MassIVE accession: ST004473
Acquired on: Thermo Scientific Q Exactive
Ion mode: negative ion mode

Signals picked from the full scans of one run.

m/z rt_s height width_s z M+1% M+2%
421.309 152 1.2e5 3 - - -
255.104 152 1.1e5 2 - - -
166.040 152 1.0e5 8 - - -
374.016 152 1.0e5 4 - - -
84.009 152 8.5e4 4 - - -
339.327 152 8.0e4 3 - - -
698.287 152 7.2e4 12 - - -
301.166 153 4.1e5 5 1 12 -
410.222 153 4.0e5 7 - - -
431.337 153 2.2e5 8 1 24 -
211.134 153 1.8e5 5 - - -
715.610 153 1.8e5 5 1 56 -
792.575 153 1.8e5 3 - - -
215.119 153 1.3e5 4 - - -
374.477 153 1.1e5 4 - - -
127.004 153 7.7e4 13 - - -
723.596 153 3.9e5 6 1 43 -
401.291 153 3.1e5 7 1 30 -
412.219 153 1.8e5 6 - - -
400.306 153 1.5e5 6 - - -
467.257 153 1.2e5 3 - - -
122.023 153 1.2e5 3 - - -
791.553 153 1.1e5 5 - - -
74.024 153 1.1e5 4 - - -
215.015 153 1.0e5 8 - - -
104.458 153 3.6e4 7 - - -
240.059 154 3.5e5 4 - - -
613.542 154 1.6e5 5 - - -
747.600 154 1.4e5 4 - - -
218.896 154 1.3e5 4 - - -
237.150 154 1.1e5 6 - - -
180.827 154 1.0e5 4 - - -
82.954 154 9.9e4 4 - - -
165.894 154 3.5e5 6 - - -
457.226 154 2.8e5 8 - - -
421.227 154 2.5e5 13 - - -
182.825 154 2.4e5 5 - - -
443.223 154 1.3e5 4 - - -
279.164 154 1.0e5 4 - - -
529.447 154 5.7e4 6 - - -
94.083 154 5.4e4 6 - - -
358.874 154 5.1e4 5 - - -
694.568 155 3.3e5 6 - - -
163.896 155 3.2e5 6 - - -
271.228 155 2.9e5 4 - - -
184.823 155 1.7e5 4 - - -
269.249 155 1.7e5 9 - - -
421.333 155 1.5e5 6 - - -
496.239 155 1.2e5 6 - - -
367.253 155 1.2e5 6 - - -
719.568 155 1.1e5 3 - - -
411.225 155 1.1e5 4 - - -
99.926 155 1.1e5 3 - - -
299.026 155 1.0e5 6 - - -
100.856 155 4.8e4 8 - - -
356.875 155 4.7e4 3 - - -
209.155 155 4.0e4 4 - - -
687.578 155 3.7e5 4 1 43 -
373.261 155 2.9e5 7 - - -
224.028 155 2.4e5 6 - - -
283.418 155 2.0e5 4 - - -
669.163 155 1.9e5 4 - - -
415.307 155 1.7e5 5 - - -
672.138 155 4.6e4 3 - - -
666.536 156 2.9e5 5 - - -
511.220 156 2.9e5 7 1 15 -
659.547 156 2.7e5 5 1 45 -
372.275 156 2.5e5 7 - - -
405.313 156 1.7e5 7 - - -
361.065 156 1.4e5 7 - - -
764.544 156 1.2e5 4 - - -
515.432 156 1.1e5 4 - - -
375.508 156 6.3e4 6 - - -
100.869 156 5.7e4 6 - - -
470.243 157 3.1e5 9 - - -
297.244 157 3.0e5 6 - - -
100.737 157 2.5e5 8 - - -
395.284 157 1.5e5 8 - - -
97.450 157 1.3e5 6 - - -
453.204 157 1.2e5 5 - - -
333.092 157 1.1e5 5 - - -
223.134 157 1.0e5 6 - - -
116.921 157 1.0e5 11 - - -
375.043 157 8.1e4 7 - - -
361.480 157 6.2e4 7 - - -
118.005 157 4.9e4 22 - - -
156.103 157 4.5e4 13 - - -
371.281 157 1.6e5 5 - - -
487.400 157 1.5e5 3 - - -
489.171 157 1.3e5 10 - - -
373.046 157 1.2e5 10 - - -
141.092 157 1.1e5 4 - - -
407.258 157 9.9e4 4 - - -
257.240 158 3.7e5 5 - - -
487.173 158 1.6e5 10 - - -
293.179 158 1.6e5 10 - - -
196.025 158 1.0e5 9 - - -
192.049 158 9.7e4 5 - - -
451.206 158 9.3e4 6 - - -
309.174 158 8.8e4 8 - - -
